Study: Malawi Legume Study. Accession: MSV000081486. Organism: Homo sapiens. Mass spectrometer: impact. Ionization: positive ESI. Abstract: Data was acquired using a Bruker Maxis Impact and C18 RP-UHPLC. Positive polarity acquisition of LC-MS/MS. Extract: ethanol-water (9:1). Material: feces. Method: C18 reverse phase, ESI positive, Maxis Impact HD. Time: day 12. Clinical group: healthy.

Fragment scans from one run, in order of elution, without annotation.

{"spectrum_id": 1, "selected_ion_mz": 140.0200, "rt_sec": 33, "m_z": [96.0465, 96.0780, 98.9869, 114.0199, 114.0919, 140.0209], "ab": [11, 5, 7, 6, 8, 100]}

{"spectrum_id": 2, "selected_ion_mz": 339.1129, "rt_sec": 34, "m_z": [152.0172, 194.0289, 195.0314, 196.0211, 209.0382, 263.0576, 280.0758, 281.0811, 337.1095, 339.1138], "ab": [6, 100, 7, 7, 6, 8, 61, 14, 15, 17]}

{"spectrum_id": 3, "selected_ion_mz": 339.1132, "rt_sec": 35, "m_z": [80.0555, 89.0798, 167.0346, 194.0302, 195.0320, 207.9949, 280.0764, 281.0788, 282.0779, 298.0641, 309.1858, 321.0910, 337.1047, 339.1175], "ab": [4, 4, 5, 100, 14, 5, 72, 20, 9, 5, 5, 4, 36, 21]}

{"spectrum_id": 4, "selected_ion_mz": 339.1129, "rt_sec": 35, "m_z": [152.0186, 194.0285, 263.0498, 265.0500, 273.0362, 280.0764, 281.0754, 282.0688, 336.0001, 337.1081, 339.1125], "ab": [17, 95, 6, 4, 4, 100, 9, 5, 5, 33, 42]}

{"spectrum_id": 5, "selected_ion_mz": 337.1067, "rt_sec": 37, "m_z": [99.9968, 113.0617, 129.0613, 172.0586, 194.0298, 195.0697, 209.0488, 210.1221, 216.1262, 221.0458, 242.8744, 263.0479, 264.0610, 266.1485, 274.9980, 280.0780, 281.0789, 284.9382, 296.0469, 301.1602, 313.2120, 331.2194, 334.9677, 335.1683, 335.2049, 337.1080], "ab": [4, 3, 3, 3, 69, 5, 3, 4, 3, 6, 4, 9, 4, 6, 3, 29, 3, 5, 4, 3, 4, 3, 4, 8, 3, 100]}

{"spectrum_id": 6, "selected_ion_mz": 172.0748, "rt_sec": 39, "m_z": [84.9655, 88.0180, 102.9747, 104.0134, 116.0069, 120.9839, 122.0174, 127.0774, 128.0226, 128.0489, 129.0460, 130.9720, 132.0078, 143.1115, 144.0011, 147.9981, 148.0205, 149.9431, 150.0182, 152.9527, 162.0382, 166.0060, 172.0745], "ab": [9, 2, 5, 2, 2, 3, 1, 2, 2, 26, 3, 2, 3, 2, 2, 2, 3, 2, 16, 2, 2, 2, 100]}

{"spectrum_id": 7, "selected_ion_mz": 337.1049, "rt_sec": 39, "m_z": [86.0668, 117.9701, 120.0825, 142.1116, 152.0160, 187.1418, 194.0240, 219.0475, 221.7776, 236.0517, 238.8972, 246.9704, 272.8885, 275.2019, 281.1447, 295.2065, 295.9978, 312.9262, 313.0325, 313.2078, 315.2166, 321.0816, 321.1064, 337.1062], "ab": [5, 4, 4, 4, 4, 5, 13, 5, 3, 7, 5, 4, 3, 5, 4, 5, 6, 3, 5, 5, 4, 3, 4, 100]}

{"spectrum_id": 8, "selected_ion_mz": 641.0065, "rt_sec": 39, "m_z": [190.0213, 204.0945, 226.0501, 277.9666, 286.9420, 298.9889, 309.9519, 310.9881, 316.9531, 319.9667, 326.8829, 327.0311, 341.2432, 351.9665, 364.0108, 376.9284, 380.3438, 402.4801, 418.8108, 419.0055, 434.4070, 442.7018, 457.9815, 461.9620, 482.0055, 483.4122, 499.7472, 501.7946, 524.2944, 540.0364, 546.3080, 562.0182, 563.9251, 567.9396, 569.2050, 580.1102], "ab": [39, 100, 43, 45, 53, 90, 37, 37, 49, 67, 43, 35, 35, 39, 37, 55, 39, 45, 51, 63, 67, 37, 39, 37, 49, 53, 39, 33, 33, 39, 39, 33, 33, 59, 65, 39]}

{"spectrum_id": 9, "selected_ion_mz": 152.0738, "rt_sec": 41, "m_z": [110.0638, 118.0161, 124.9570, 137.0314, 140.0054, 146.0366, 147.0008, 152.0734], "ab": [47, 5, 6, 7, 6, 9, 5, 100]}

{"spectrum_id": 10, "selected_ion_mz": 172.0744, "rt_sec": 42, "m_z": [82.0567, 127.9459, 128.0488, 130.9711, 132.0076, 143.9960, 150.0172, 153.0543, 172.0741], "ab": [3, 3, 48, 3, 4, 2, 10, 2, 100]}

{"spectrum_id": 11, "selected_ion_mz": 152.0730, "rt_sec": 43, "m_z": [89.0623, 101.0121, 110.0648, 110.9802, 114.0317, 121.9304, 127.0323, 129.0251, 145.0188, 146.0391, 147.0066, 152.0733], "ab": [3, 4, 24, 3, 3, 4, 4, 6, 3, 6, 7, 100]}

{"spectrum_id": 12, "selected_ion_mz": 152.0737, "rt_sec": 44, "m_z": [108.9925, 110.0647, 110.9789, 111.0493, 119.0093, 128.0304, 147.0260, 152.0728], "ab": [3, 21, 6, 4, 5, 5, 3, 100]}

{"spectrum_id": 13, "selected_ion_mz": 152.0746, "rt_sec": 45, "m_z": [109.0354, 110.0642, 119.0219, 126.0238, 127.9877, 128.0204, 130.0390, 152.0732], "ab": [9, 11, 6, 7, 6, 6, 5, 100]}

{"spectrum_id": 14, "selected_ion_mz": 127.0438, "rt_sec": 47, "m_z": [84.9645, 102.9738, 127.0426], "ab": [100, 5, 88]}

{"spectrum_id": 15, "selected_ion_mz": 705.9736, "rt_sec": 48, "m_z": [83.0269, 170.9704, 204.0837, 208.0627, 214.9287, 254.9346, 288.9366, 311.9514, 321.9077, 339.9992, 352.9457, 369.1750, 371.0733, 392.0411, 395.9724, 419.0427, 435.9423, 448.9537, 460.6924, 461.9685, 509.1386, 517.9993, 522.9993, 542.4128, 555.1262, 566.9874, 572.9476, 602.0114, 622.0311, 625.9965, 626.9922, 643.8931, 644.0157, 686.9905, 703.9847, 705.9815], "ab": [7, 8, 6, 10, 6, 8, 5, 6, 9, 6, 5, 6, 6, 5, 8, 5, 6, 9, 5, 8, 10, 6, 12, 5, 8, 6, 6, 12, 16, 8, 7, 11, 100, 5, 6, 13]}

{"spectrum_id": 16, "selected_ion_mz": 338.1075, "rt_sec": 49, "m_z": [138.0629, 163.0457, 174.9909, 176.9726, 194.0282, 195.0251, 206.9102, 215.1344, 242.0296, 245.0456, 250.8534, 295.1945, 296.3552, 328.2033, 332.8892, 332.9589, 336.0031], "ab": [66, 84, 59, 94, 59, 59, 59, 50, 94, 50, 62, 87, 100, 78, 66, 53, 66]}

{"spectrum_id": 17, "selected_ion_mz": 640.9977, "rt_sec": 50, "m_z": [84.0496, 138.0540, 148.9696, 162.0464, 185.0438, 243.9397, 245.0777, 296.0731, 307.9594, 316.0097, 330.9793, 334.9754, 348.0548, 350.9334, 364.0616, 407.8817, 408.3500, 413.1520, 449.8715, 454.0022, 490.9093, 510.5374, 512.8029, 516.9133, 517.9474, 518.9834, 575.1415, 582.0065, 587.1545, 601.0851, 601.2095, 602.0280, 617.6726, 628.3015, 639.2422, 641.0021], "ab": [18, 12, 18, 14, 13, 15, 16, 18, 17, 19, 20, 26, 21, 12, 14, 12, 27, 20, 15, 16, 14, 21, 13, 15, 18, 12, 15, 12, 16, 12, 14, 37, 24, 27, 12, 100]}

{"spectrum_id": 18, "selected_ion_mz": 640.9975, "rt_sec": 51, "m_z": [227.9568, 247.9301, 291.9198, 297.1010, 297.9586, 298.9677, 333.9456, 358.4110, 366.9529, 369.1331, 405.0039, 412.9039, 419.1469, 434.0703, 435.9733, 443.0703, 464.1392, 488.8838, 493.9511, 494.9144, 507.9097, 511.8553, 522.8436, 539.0044, 539.0454, 541.0018, 570.6193, 577.1555, 598.4470, 601.1636, 602.0239, 603.0220, 608.8737, 619.9610, 622.0196, 640.9969], "ab": [12, 10, 11, 9, 11, 15, 9, 9, 12, 11, 10, 9, 22, 10, 24, 9, 21, 9, 8, 11, 9, 10, 10, 9, 12, 13, 9, 9, 14, 10, 43, 10, 11, 9, 26, 100]}

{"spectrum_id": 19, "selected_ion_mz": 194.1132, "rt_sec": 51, "m_z": [110.0662, 115.0456, 134.0618, 135.0447, 176.0751, 185.9306], "ab": [26, 27, 28, 100, 32, 22]}

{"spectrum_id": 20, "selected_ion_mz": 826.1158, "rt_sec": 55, "m_z": [146.0649, 187.0376, 188.0778, 205.1007, 206.1076, 207.1065, 269.9414, 271.9359, 311.9532, 350.9319, 351.9596, 416.0250, 441.9914, 460.0466, 481.9322, 504.9093, 507.9697, 513.3438, 517.4006, 525.8427, 539.9868, 546.0296, 551.1198, 558.0140, 586.8937, 597.3206, 618.5630, 622.0273, 623.0286, 644.0049, 651.0876, 681.2683, 685.0056, 703.5187, 726.6588, 758.4595], "ab": [11, 6, 13, 50, 5, 7, 5, 6, 5, 5, 6, 5, 6, 6, 6, 5, 5, 5, 5, 6, 5, 5, 7, 8, 5, 5, 8, 100, 22, 15, 7, 6, 5, 5, 6, 5]}

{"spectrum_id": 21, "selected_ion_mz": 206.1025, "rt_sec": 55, "m_z": [118.0683, 132.0858, 142.0694, 144.0835, 146.0629, 147.0682, 159.0963, 170.0611, 188.0741, 189.0735], "ab": [12, 5, 5, 15, 38, 4, 7, 5, 100, 11]}

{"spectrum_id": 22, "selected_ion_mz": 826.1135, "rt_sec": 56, "m_z": [149.0599, 188.0720, 203.0570, 205.0994, 206.1035, 335.9098, 351.9921, 362.9890, 374.9273, 393.9986, 395.9722, 435.9779, 447.5122, 450.0176, 452.0240, 455.9804, 464.0059, 476.0007, 488.4439, 493.4341, 500.4174, 540.0006, 558.9130, 601.2267, 621.8965, 622.0289, 623.0322, 643.9563, 644.0079, 652.0933, 698.4446, 705.9972, 774.9475], "ab": [7, 14, 14, 33, 12, 6, 4, 4, 4, 4, 4, 4, 5, 4, 5, 7, 5, 4, 4, 4, 5, 14, 6, 6, 5, 100, 33, 5, 15, 5, 5, 5, 4]}

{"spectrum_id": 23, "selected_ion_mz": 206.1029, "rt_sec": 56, "m_z": [118.0698, 132.0846, 144.0841, 146.0631, 147.0672, 159.0950, 188.0731, 189.0775], "ab": [14, 6, 14, 36, 7, 10, 100, 17]}

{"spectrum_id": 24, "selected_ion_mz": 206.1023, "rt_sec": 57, "m_z": [118.0702, 132.0835, 144.0839, 146.0637, 159.0946, 170.0656, 188.0735, 189.0779], "ab": [8, 5, 12, 24, 5, 4, 100, 9]}

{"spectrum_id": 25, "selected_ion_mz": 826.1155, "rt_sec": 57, "m_z": [188.0755, 203.0536, 204.0538, 205.0983, 206.1085, 212.9232, 247.9473, 270.9872, 291.9386, 308.9605, 397.9901, 473.7700, 486.0823, 489.0300, 491.8900, 514.5123, 518.9698, 533.0939, 534.4526, 540.0060, 558.0250, 560.5936, 583.0125, 602.4418, 617.3281, 621.8980, 622.0282, 622.4595, 623.0262, 629.5384, 644.0140, 677.0562, 689.5158, 716.0181, 799.0361, 823.4039], "ab": [24, 8, 6, 40, 5, 6, 5, 5, 5, 5, 5, 6, 6, 5, 5, 6, 6, 5, 5, 8, 5, 8, 6, 6, 6, 6, 100, 6, 17, 6, 12, 5, 6, 6, 5, 6]}

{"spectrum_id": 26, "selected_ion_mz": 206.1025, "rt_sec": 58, "m_z": [118.0696, 132.0845, 144.0827, 146.0638, 159.0942, 170.0649, 188.0737, 189.0749], "ab": [9, 6, 6, 32, 7, 6, 100, 10]}

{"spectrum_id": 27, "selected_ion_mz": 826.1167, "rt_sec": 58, "m_z": [86.9293, 130.0676, 144.0802, 146.0639, 159.0605, 169.9440, 188.0723, 205.0996, 206.1014, 207.9885, 248.9488, 250.9130, 381.1738, 413.0003, 437.9324, 453.0408, 459.0261, 508.9965, 525.8460, 526.4815, 532.8702, 540.0110, 601.4788, 602.0356, 605.4394, 621.9812, 622.0295, 623.0289, 626.7405, 633.0844, 671.5381, 678.3302, 689.6124, 705.6535, 723.4289, 735.7314], "ab": [5, 5, 5, 4, 5, 5, 26, 16, 11, 7, 5, 5, 5, 8, 5, 4, 5, 4, 5, 6, 6, 6, 4, 5, 6, 18, 100, 17, 5, 4, 4, 4, 6, 5, 5, 6]}

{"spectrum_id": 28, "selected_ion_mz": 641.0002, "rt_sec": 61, "m_z": [232.9040, 237.0865, 270.9654, 310.9521, 358.2405, 358.9961, 366.1558, 390.8159, 401.0129, 401.9837, 434.0522, 449.1454, 455.5110, 462.6837, 477.9884, 494.9997, 519.4911, 531.0720, 537.7319, 538.5844, 540.0109, 541.0156, 542.0053, 552.4178, 562.0007, 562.9457, 582.0072, 584.9852, 585.1765, 591.8698, 599.7181, 602.0239, 604.5092, 615.9218, 636.9395, 641.0093], "ab": [12, 13, 16, 13, 15, 13, 17, 16, 16, 16, 13, 16, 15, 15, 22, 15, 16, 16, 13, 16, 23, 14, 17, 13, 15, 13, 20, 16, 15, 16, 15, 80, 18, 13, 17, 100]}

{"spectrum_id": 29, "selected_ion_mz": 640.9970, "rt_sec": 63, "m_z": [126.0001, 204.9585, 206.9746, 238.1050, 247.9368, 252.9323, 340.0531, 341.8484, 374.3914, 374.9172, 381.1301, 432.9420, 440.9190, 447.3394, 455.9806, 478.9861, 485.2012, 485.5087, 497.4387, 497.5193, 502.8559, 503.5674, 506.4559, 506.8957, 516.0832, 524.0860, 524.9913, 555.9602, 582.0023, 594.7677, 602.0278, 610.2919, 612.4766, 616.4097, 622.0315, 641.0044], "ab": [23, 25, 13, 13, 28, 13, 16, 20, 31, 13, 19, 12, 13, 15, 23, 13, 13, 21, 17, 16, 13, 18, 21, 12, 21, 13, 22, 16, 19, 17, 56, 14, 24, 18, 13, 100]}

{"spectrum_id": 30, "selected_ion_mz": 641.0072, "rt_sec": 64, "m_z": [204.9694, 210.9228, 279.1508, 298.9932, 309.9526, 324.0833, 324.9138, 329.9511, 338.3607, 338.8289, 339.7391, 350.9551, 373.9779, 435.9898, 472.1727, 486.2115, 486.8749, 486.9176, 517.9995, 519.5598, 521.9984, 523.2532, 538.0095, 552.1677, 560.1221, 562.0051, 582.0353, 583.0123, 602.0127, 603.0318, 605.7833, 617.0800, 622.7954, 641.0029], "ab": [75, 26, 43, 34, 31, 28, 41, 26, 49, 56, 28, 38, 38, 39, 34, 33, 31, 34, 36, 28, 48, 26, 61, 28, 44, 61, 62, 33, 79, 36, 31, 36, 43, 100]}

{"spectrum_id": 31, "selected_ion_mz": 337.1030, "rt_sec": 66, "m_z": [166.0880, 177.0051, 191.0410, 193.1270, 197.0151, 206.9974, 211.1008, 224.8721, 248.9725, 251.7801, 279.9381, 286.8982, 290.0940, 296.9221, 301.9002, 308.9108, 310.0222, 313.9307, 331.2163, 333.0800], "ab": [45, 28, 52, 47, 45, 34, 29, 36, 45, 41, 100, 45, 55, 79, 67, 29, 53, 38, 34, 34]}

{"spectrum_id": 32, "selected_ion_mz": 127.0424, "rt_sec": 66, "m_z": [84.9657, 97.0345, 97.9939, 102.9744, 103.0123, 127.0412], "ab": [64, 5, 6, 6, 7, 100]}

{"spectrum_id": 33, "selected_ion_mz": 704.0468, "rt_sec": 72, "m_z": [83.0251, 102.9762, 162.8768, 240.9251, 244.9247, 309.8457, 328.0700, 332.9657, 341.1026, 362.4066, 383.8996, 400.0114, 424.4029, 432.1837, 434.9425, 454.8611, 463.7254, 479.4040, 507.9311, 534.7728, 562.9920, 566.6218, 594.8043, 599.9254, 602.0190, 617.9998, 621.9500, 622.0394, 623.0529, 641.0026, 642.9829, 644.0133, 645.0042, 645.3213, 647.8016, 657.9863], "ab": [5, 5, 6, 4, 7, 6, 5, 5, 4, 5, 4, 5, 5, 4, 5, 4, 5, 6, 5, 4, 4, 5, 4, 4, 11, 5, 5, 8, 5, 6, 5, 100, 9, 6, 7, 8]}

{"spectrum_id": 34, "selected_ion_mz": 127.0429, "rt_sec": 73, "m_z": [84.9639, 102.9760, 109.0341, 109.0724, 110.0129, 110.0359, 111.9975, 120.9829, 127.0433], "ab": [100, 17, 15, 7, 4, 5, 7, 5, 40]}

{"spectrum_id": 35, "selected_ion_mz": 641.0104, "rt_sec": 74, "m_z": [147.0694, 229.9295, 238.9616, 308.1196, 321.2791, 337.1207, 364.9832, 393.9074, 428.0123, 453.4613, 501.9787, 503.1621, 504.9800, 529.5082, 532.9904, 535.8224, 542.6754, 558.8556, 560.0101, 567.4772, 574.9592, 577.4611, 581.9103, 582.0419, 582.8850, 587.4543, 596.7667, 602.0074, 602.0358, 612.7487, 622.0262, 623.0130, 623.7986, 634.2253, 641.0069], "ab": [20, 28, 16, 30, 33, 18, 17, 39, 22, 26, 17, 28, 22, 29, 28, 19, 18, 32, 16, 21, 17, 26, 16, 33, 39, 19, 23, 35, 60, 16, 47, 17, 20, 16, 100]}

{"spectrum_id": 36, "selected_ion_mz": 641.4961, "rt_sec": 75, "m_z": [274.9238, 282.0096, 329.9521, 331.2132, 333.2398, 350.3286, 351.9499, 352.9488, 376.9016, 383.8290, 397.0210, 397.9517, 399.9845, 413.9876, 459.0414, 468.0417, 492.9520, 494.5865, 500.0668, 516.5791, 538.0255, 538.9297, 541.4424, 558.1467, 566.3489, 574.9236, 582.0121, 582.6324, 584.9453, 602.0272, 608.8164, 611.1520, 639.4976], "ab": [34, 46, 59, 36, 37, 42, 42, 44, 34, 36, 59, 36, 49, 34, 41, 36, 54, 47, 64, 44, 47, 36, 39, 46, 39, 53, 51, 34, 37, 100, 44, 53, 41]}

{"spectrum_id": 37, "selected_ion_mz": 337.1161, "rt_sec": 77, "m_z": [101.0713, 157.0750, 219.9568, 255.0120, 258.1604, 293.0623, 294.1039, 294.1407, 295.0086], "ab": [66, 66, 100, 84, 72, 75, 66, 59, 66]}

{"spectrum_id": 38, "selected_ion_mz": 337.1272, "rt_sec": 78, "m_z": [84.0439, 171.0195, 212.9130, 273.1256, 289.9644, 306.8730, 313.2077, 314.0708, 331.2193, 335.1764], "ab": [53, 42, 40, 43, 49, 38, 51, 43, 100, 30]}

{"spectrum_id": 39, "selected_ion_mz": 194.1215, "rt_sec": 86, "m_z": [83.9469, 107.0518, 133.0878, 135.0453, 135.0836, 136.0212, 136.0520, 170.9885, 171.9547, 183.0338, 194.1209], "ab": [7, 6, 7, 32, 9, 6, 8, 11, 6, 12, 100]}

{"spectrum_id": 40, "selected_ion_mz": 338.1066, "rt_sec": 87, "m_z": [84.9681, 147.0414, 158.9199, 177.0077, 198.9312, 218.8164, 245.1518, 258.0388, 271.0122, 315.0009, 317.2082, 320.3831, 332.8571, 338.1084], "ab": [28, 33, 32, 29, 39, 30, 25, 22, 34, 28, 22, 33, 34, 100]}
